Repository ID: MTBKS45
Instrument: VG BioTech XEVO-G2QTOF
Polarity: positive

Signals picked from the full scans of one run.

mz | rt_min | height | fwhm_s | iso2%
138.990 | 12.93 | 3.6e2 | 1 | -
280.918 | 12.93 | 4.9e2 | 2 | -
167.999 | 12.93 | 3.7e2 | 3 | -
354.840 | 12.93 | 7.4e2 | 2 | -
124.957 | 12.93 | 4.6e2 | 1 | -
160.949 | 12.93 | 4.5e2 | 1 | -
212.880 | 12.93 | 4.4e2 | 1 | -
256.919 | 12.93 | 6.9e2 | 1 | -
353.839 | 12.93 | 5.8e2 | 1 | -
358.812 | 12.93 | 4.7e2 | 1 | -
245.858 | 12.94 | 4.7e2 | 2 | -
166.985 | 12.94 | 3.7e2 | 1 | -
370.837 | 12.94 | 8.1e2 | 2 | -
127.969 | 12.94 | 5.2e2 | 1 | -
170.982 | 12.94 | 3.7e2 | 2 | -
183.937 | 12.94 | 3.6e2 | 1 | -
197.934 | 12.94 | 5.5e2 | 1 | -
370.823 | 12.94 | 4.5e2 | 2 | -
230.893 | 12.94 | 4.2e2 | 2 | -
458.739 | 12.94 | 3.8e2 | 1 | -
99.015 | 12.94 | 3.6e2 | 1 | -
256.894 | 12.94 | 8.3e2 | 1 | -
354.836 | 12.94 | 5.6e2 | 1 | -
167.984 | 12.95 | 5.2e2 | 2 | -
353.833 | 12.95 | 5.2e2 | 1 | -
112.521 | 12.95 | 3.5e2 | 1 | -
142.961 | 12.95 | 7.9e2 | 1 | -
126.956 | 12.95 | 5.4e2 | 4 | -
370.831 | 12.95 | 4.6e2 | 0 | -
99.511 | 12.95 | 3.5e2 | 1 | -
341.808 | 12.95 | 4.2e2 | 1 | -
153.011 | 12.95 | 7.1e2 | 8 | -
358.814 | 12.95 | 4.6e2 | 1 | -
140.956 | 12.95 | 3.4e2 | 1 | -
286.886 | 12.96 | 5.7e2 | 1 | -
170.981 | 12.96 | 5.4e2 | 1 | -
227.984 | 12.96 | 4.3e2 | 8 | -
187.959 | 12.96 | 7.7e2 | 5 | -
114.963 | 12.96 | 3.9e2 | 1 | -
200.992 | 12.96 | 3.8e2 | 1 | -
183.963 | 12.96 | 3.4e2 | 1 | -
259.887 | 12.96 | 8.1e2 | 3 | -
125.964 | 12.96 | 5.3e2 | 1 | -
146.977 | 12.96 | 5.0e2 | 2 | -
152.996 | 12.96 | 3.6e2 | 7 | -
206.434 | 12.96 | 6.1e2 | 1 | -
172.958 | 12.96 | 5.2e2 | 3 | -
240.897 | 12.96 | 4.1e2 | 1 | -
160.963 | 12.96 | 4.1e2 | 2 | -
276.896 | 12.96 | 3.3e2 | 1 | -
112.517 | 12.97 | 4.2e2 | 1 | -
271.896 | 12.97 | 4.2e2 | 2 | -
99.514 | 12.97 | 3.8e2 | 1 | -
254.912 | 12.97 | 7.9e2 | 1 | -
256.896 | 12.97 | 5.9e2 | 1 | -
138.995 | 12.97 | 5.4e2 | 3 | -
270.888 | 12.97 | 7.4e2 | 4 | -
97.963 | 12.97 | 4.4e2 | 1 | -
160.968 | 12.97 | 3.4e2 | 2 | -
145.985 | 12.97 | 5.0e2 | 1 | -
127.458 | 12.98 | 4.5e2 | 3 | -
125.967 | 12.98 | 4.0e2 | 2 | -
281.390 | 12.98 | 3.7e2 | 2 | -
148.473 | 12.98 | 5.9e2 | 3 | -
117.927 | 12.98 | 3.9e2 | 2 | -
201.009 | 12.98 | 3.7e2 | 3 | -
184.962 | 12.98 | 7.8e2 | 5 | -
286.885 | 12.98 | 4.1e2 | 2 | -
287.893 | 13.00 | 6.9e2 | 2 | -
160.964 | 13.00 | 5.9e2 | 3 | -
178.992 | 13.00 | 4.7e2 | 3 | -
111.968 | 13.00 | 4.4e2 | 2 | -
271.892 | 13.00 | 3.8e2 | 3 | -
168.484 | 13.00 | 3.4e2 | 3 | -
276.898 | 13.00 | 6.8e2 | 1 | -
259.892 | 13.00 | 5.4e2 | 2 | -
184.959 | 13.00 | 4.9e2 | 3 | -
99.513 | 13.00 | 3.8e2 | 2 | -
169.998 | 13.00 | 3.3e2 | 5 | -
408.783 | 13.01 | 6.7e2 | 2 | -
140.996 | 13.01 | 6.1e2 | 4 | -
228.935 | 13.01 | 4.0e2 | 2 | -
134.479 | 13.01 | 3.7e2 | 4 | -
263.869 | 13.01 | 4.3e2 | 1 | -
270.890 | 13.01 | 4.0e2 | 1 | -
262.864 | 13.01 | 3.8e2 | 1 | -
150.458 | 13.01 | 3.3e2 | 3 | -
260.872 | 13.01 | 7.2e2 | 1 | -
149.990 | 13.01 | 4.5e2 | 6 | -
183.981 | 13.01 | 5.2e2 | 1 | -
154.963 | 13.02 | 4.2e2 | 1 | -
299.916 | 13.02 | 4.0e2 | 6 | -
111.970 | 13.02 | 5.5e2 | 3 | -
281.385 | 13.02 | 5.4e2 | 1 | -
172.995 | 13.02 | 4.2e2 | 2 | -
239.894 | 13.02 | 3.9e2 | 1 | -
180.990 | 13.02 | 7.6e2 | 5 | -
276.898 | 13.02 | 7.5e2 | 7 | -
126.958 | 13.02 | 6.0e2 | 7 | -
127.969 | 13.02 | 5.2e2 | 2 | -
201.010 | 13.02 | 4.1e2 | 2 | -
256.891 | 13.02 | 5.2e2 | 4 | -
89.940 | 13.02 | 3.9e2 | 1 | -
208.421 | 13.02 | 6.3e2 | 5 | -
270.889 | 13.02 | 4.7e2 | 2 | -
146.974 | 13.03 | 5.3e2 | 2 | -
273.897 | 13.03 | 4.2e2 | 1 | -
274.862 | 13.03 | 3.6e2 | 1 | -
246.867 | 13.03 | 7.4e2 | 1 | -
152.994 | 13.03 | 4.6e2 | 1 | -
127.456 | 13.03 | 5.1e2 | 1 | -
99.013 | 13.03 | 3.3e2 | 4 | -
262.858 | 13.03 | 7.2e2 | 1 | -
301.890 | 13.03 | 4.9e2 | 1 | -
263.865 | 13.04 | 4.3e2 | 2 | -
160.967 | 13.04 | 4.0e2 | 2 | -
259.889 | 13.04 | 7.2e2 | 3 | -
266.887 | 13.04 | 3.9e2 | 0 | -
167.998 | 13.04 | 3.4e2 | 0 | -
127.459 | 13.04 | 3.6e2 | 2 | -
137.966 | 13.04 | 3.8e2 | 4 | -
276.899 | 13.05 | 7.2e2 | 2 | -
242.886 | 13.05 | 3.9e2 | 2 | -
246.864 | 13.05 | 7.0e2 | 1 | -
270.885 | 13.05 | 3.3e2 | 1 | -
187.959 | 13.05 | 7.6e2 | 2 | -
139.989 | 13.05 | 6.1e2 | 1 | -
148.975 | 13.05 | 3.9e2 | 1 | -
186.986 | 13.05 | 3.3e2 | 1 | -
140.996 | 13.05 | 3.8e2 | 1 | -
260.870 | 13.06 | 3.8e2 | 1 | -
148.473 | 13.06 | 5.2e2 | 1 | -
256.893 | 13.06 | 3.8e2 | 1 | -
262.856 | 13.06 | 5.1e2 | 1 | -
263.860 | 13.06 | 4.2e2 | 1 | -
138.992 | 13.06 | 4.0e2 | 0 | -
227.984 | 13.06 | 3.9e2 | 3 | -
89.940 | 13.06 | 3.8e2 | 2 | -
127.456 | 13.06 | 4.6e2 | 1 | -
90.010 | 13.07 | 5.2e2 | 3 | -
185.922 | 13.07 | 3.4e2 | 1 | -
195.993 | 13.07 | 4.4e2 | 2 | -
259.892 | 13.07 | 3.6e2 | 1 | -
263.869 | 13.07 | 4.7e2 | 2 | -
182.966 | 13.08 | 7.6e2 | 2 | -
186.983 | 13.08 | 4.5e2 | 1 | -
109.020 | 13.08 | 4.4e2 | 1 | -
145.955 | 13.08 | 3.6e2 | 5 | -
125.472 | 13.08 | 3.4e2 | 1 | -
170.470 | 13.08 | 5.0e2 | 0 | -
260.872 | 13.08 | 4.6e2 | 1 | -
139.989 | 13.08 | 3.6e2 | 1 | -
172.958 | 13.08 | 3.4e2 | 4 | -
304.891 | 13.08 | 8.3e2 | 4 | -
299.917 | 13.08 | 4.5e2 | 0 | -
170.978 | 13.08 | 4.4e2 | 1 | -
131.931 | 13.08 | 3.7e2 | 1 | -
146.974 | 13.09 | 4.6e2 | 1 | -
259.894 | 13.09 | 4.1e2 | 3 | -
494.817 | 13.09 | 4.7e2 | 3 | -
275.884 | 13.09 | 6.9e2 | 1 | -
153.012 | 13.09 | 4.5e2 | 1 | -
131.972 | 13.10 | 4.4e2 | 1 | -
160.963 | 13.10 | 4.3e2 | 1 | -
178.992 | 13.10 | 3.3e2 | 1 | -
453.783 | 13.10 | 7.7e2 | 2 | -
494.811 | 13.10 | 5.0e2 | 1 | -
158.004 | 13.10 | 6.5e2 | 1 | -
259.889 | 13.10 | 5.2e2 | 1 | -
155.007 | 13.10 | 3.4e2 | 1 | -
94.967 | 13.10 | 3.4e2 | 2 | -
111.522 | 13.11 | 4.1e2 | 1 | -
408.792 | 13.11 | 5.2e2 | 1 | -
195.994 | 13.11 | 4.2e2 | 1 | -
363.790 | 13.11 | 3.9e2 | 1 | -
276.894 | 13.11 | 6.5e2 | 1 | -
304.884 | 13.11 | 5.4e2 | 1 | -
256.893 | 13.12 | 4.1e2 | 1 | -
160.964 | 13.12 | 4.1e2 | 2 | -
180.990 | 13.12 | 3.9e2 | 3 | -
137.963 | 13.12 | 4.1e2 | 1 | -
453.786 | 13.12 | 6.3e2 | 1 | -
126.957 | 13.12 | 3.9e2 | 4 | -
99.015 | 13.13 | 4.7e2 | 1 | -
90.509 | 13.13 | 3.8e2 | 1 | -
114.973 | 13.13 | 6.3e2 | 1 | -
263.865 | 13.13 | 4.8e2 | 4 | -
183.989 | 13.13 | 4.4e2 | 2 | -
139.988 | 13.13 | 4.1e2 | 2 | -
115.966 | 13.13 | 3.7e2 | 1 | -
262.857 | 13.14 | 6.0e2 | 2 | -
287.889 | 13.14 | 5.4e2 | 4 | -
114.965 | 13.14 | 4.8e2 | 1 | -
494.812 | 13.14 | 3.3e2 | 2 | -
140.997 | 13.15 | 3.3e2 | 2 | -
158.004 | 13.15 | 4.2e2 | 3 | -
90.506 | 13.15 | 4.7e2 | 1 | -
89.941 | 13.15 | 3.5e2 | 2 | -
115.966 | 13.15 | 4.0e2 | 0 | -
259.893 | 13.16 | 3.4e2 | 1 | -
